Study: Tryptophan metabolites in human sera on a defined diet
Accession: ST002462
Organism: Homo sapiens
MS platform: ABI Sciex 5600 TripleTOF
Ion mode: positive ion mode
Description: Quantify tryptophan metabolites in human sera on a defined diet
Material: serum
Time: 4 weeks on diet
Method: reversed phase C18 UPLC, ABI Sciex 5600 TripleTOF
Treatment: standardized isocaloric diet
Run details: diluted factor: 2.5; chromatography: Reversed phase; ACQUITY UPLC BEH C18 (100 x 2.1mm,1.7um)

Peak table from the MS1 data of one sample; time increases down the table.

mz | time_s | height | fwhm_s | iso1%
321.294 | 1145 | 2.7e2 | 32 | -
175.166 | 1145 | 2.5e2 | 18 | -
222.206 | 1145 | 2.4e2 | 14 | -
185.097 | 1145 | 2.4e2 | 30 | -
317.263 | 1145 | 1.6e2 | 25 | -
309.335 | 1145 | 1.6e2 | 9 | -
378.319 | 1145 | 1.5e2 | 18 | -
181.177 | 1145 | 1.5e2 | 18 | -
199.117 | 1145 | 1.3e2 | 41 | -
421.334 | 1145 | 1.1e2 | 18 | -
81.076 | 1145 | 1.1e2 | 21 | -
365.344 | 1145 | 1.1e2 | 21 | -
342.139 | 1145 | 9.8e1 | 11 | -
257.295 | 1145 | 9.3e1 | 16 | -
253.208 | 1145 | 8.5e1 | 28 | -
218.136 | 1145 | 8.4e1 | 18 | -
267.151 | 1145 | 7.5e1 | 14 | -
107.094 | 1145 | 7.2e1 | 16 | -
262.283 | 1148 | 9.5e2 | 18 | -
431.439 | 1148 | 5.8e2 | 21 | 29
424.336 | 1148 | 3.9e2 | 18 | -
372.306 | 1148 | 3.6e2 | 18 | -
314.285 | 1148 | 3.2e2 | 21 | 54
478.392 | 1148 | 2.6e2 | 21 | 41
412.288 | 1148 | 2.2e2 | 14 | -
163.165 | 1148 | 2.1e2 | 16 | -
307.276 | 1148 | 2.0e2 | 23 | -
411.821 | 1148 | 1.9e2 | 28 | -
237.135 | 1148 | 1.6e2 | 28 | -
446.378 | 1148 | 1.5e2 | 14 | -
312.188 | 1148 | 1.5e2 | 14 | -
382.291 | 1148 | 1.4e2 | 14 | -
377.310 | 1148 | 1.3e2 | 18 | -
293.258 | 1148 | 1.2e2 | 11 | -
409.806 | 1148 | 9.5e1 | 16 | -
237.132 | 1150 | 1.5e2 | 21 | -
138.990 | 1150 | 9.2e1 | 18 | -
153.107 | 1150 | 6.6e1 | 69 | -
91.021 | 1150 | 6.1e1 | 18 | -
140.002 | 1150 | 5.8e1 | 25 | -
144.010 | 1155 | 1.9e2 | 25 | -
217.129 | 1157 | 5.0e2 | 14 | -
341.136 | 1157 | 2.6e2 | 64 | -
125.997 | 1157 | 2.5e2 | 28 | -
188.075 | 1157 | 1.9e2 | 14 | -
140.082 | 1157 | 1.6e2 | 11 | -
184.903 | 1157 | 1.5e2 | 14 | -
193.144 | 1157 | 1.3e2 | 71 | -
126.973 | 1159 | 3.4e2 | 25 | -
61.011 | 1159 | 2.5e2 | 48 | -
104.017 | 1162 | 7.7e2 | 18 | -
335.166 | 1162 | 7.1e2 | 83 | -
84.966 | 1162 | 6.1e2 | 34 | -
143.972 | 1162 | 5.0e2 | 12 | -
205.108 | 1162 | 4.8e2 | 12 | -
336.171 | 1162 | 4.7e2 | 16 | -
173.096 | 1162 | 4.4e2 | 25 | -
108.971 | 1162 | 3.2e2 | 12 | -
215.148 | 1162 | 2.8e2 | 14 | -
139.057 | 1162 | 2.7e2 | 14 | -
158.167 | 1162 | 2.6e2 | 14 | -
145.049 | 1162 | 1.9e2 | 21 | -
94.072 | 1162 | 1.7e2 | 53 | -
133.113 | 1162 | 1.5e2 | 14 | -
101.972 | 1162 | 1.3e2 | 34 | -
178.141 | 1162 | 1.3e2 | 18 | -
88.019 | 1162 | 1.2e2 | 14 | -
150.041 | 1162 | 1.2e2 | 28 | -
125.978 | 1162 | 1.1e2 | 14 | -
207.195 | 1162 | 9.3e1 | 14 | -
83.054 | 1162 | 5.9e1 | 14 | -
122.092 | 1162 | 5.3e1 | 34 | -
270.309 | 1166 | 1.2e2 | 18 | -
273.202 | 1166 | 1.0e2 | 14 | -
185.004 | 1166 | 7.7e1 | 37 | -
197.936 | 1166 | 6.4e1 | 18 | -
197.140 | 1166 | 6.0e1 | 23 | -
135.057 | 1166 | 6.0e1 | 18 | -
221.139 | 1168 | 5.6e1 | 32 | -
132.016 | 1173 | 3.4e2 | 28 | -
60.990 | 1173 | 1.4e2 | 32 | -
237.893 | 1173 | 6.2e1 | 23 | -
158.019 | 1180 | 7.8e2 | 14 | -
123.067 | 1180 | 4.1e2 | 9 | -
203.076 | 1180 | 3.6e2 | 9 | -
279.190 | 1180 | 3.4e2 | 9 | -
161.028 | 1180 | 3.1e2 | 18 | -
392.336 | 1180 | 2.9e2 | 21 | -
268.134 | 1180 | 2.9e2 | 18 | -
149.970 | 1180 | 2.1e2 | 9 | -
174.000 | 1180 | 2.1e2 | 14 | -
168.934 | 1180 | 1.9e2 | 16 | -
135.939 | 1180 | 1.9e2 | 14 | -
219.923 | 1180 | 1.1e2 | 25 | -
201.094 | 1180 | 1.0e2 | 18 | -
186.006 | 1180 | 8.9e1 | 28 | -
144.995 | 1180 | 8.8e1 | 30 | -
143.052 | 1180 | 7.8e1 | 25 | -
173.886 | 1180 | 5.8e1 | 16 | -
88.120 | 1180 | 5.5e1 | 12 | -
160.975 | 1182 | 9.7e1 | 21 | -
161.114 | 1182 | 7.0e1 | 9 | -
150.946 | 1185 | 3.2e2 | 14 | -
241.281 | 1185 | 3.1e2 | 12 | -
245.922 | 1185 | 3.1e2 | 14 | -
237.965 | 1185 | 2.7e2 | 7 | -
138.000 | 1185 | 2.5e2 | 12 | -
194.138 | 1185 | 2.2e2 | 44 | -
465.504 | 1185 | 2.1e2 | 16 | -
180.008 | 1185 | 2.0e2 | 28 | -
212.905 | 1185 | 1.9e2 | 9 | -
155.019 | 1185 | 1.8e2 | 25 | -
351.347 | 1185 | 1.4e2 | 14 | -
119.098 | 1185 | 1.3e2 | 14 | -
193.050 | 1185 | 1.3e2 | 11 | -
283.861 | 1185 | 1.2e2 | 14 | -
246.963 | 1185 | 1.2e2 | 14 | -
358.250 | 1185 | 1.0e2 | 21 | -
265.893 | 1185 | 1.0e2 | 12 | -
123.091 | 1185 | 6.1e1 | 30 | -
98.457 | 1185 | 6.1e1 | 25 | -
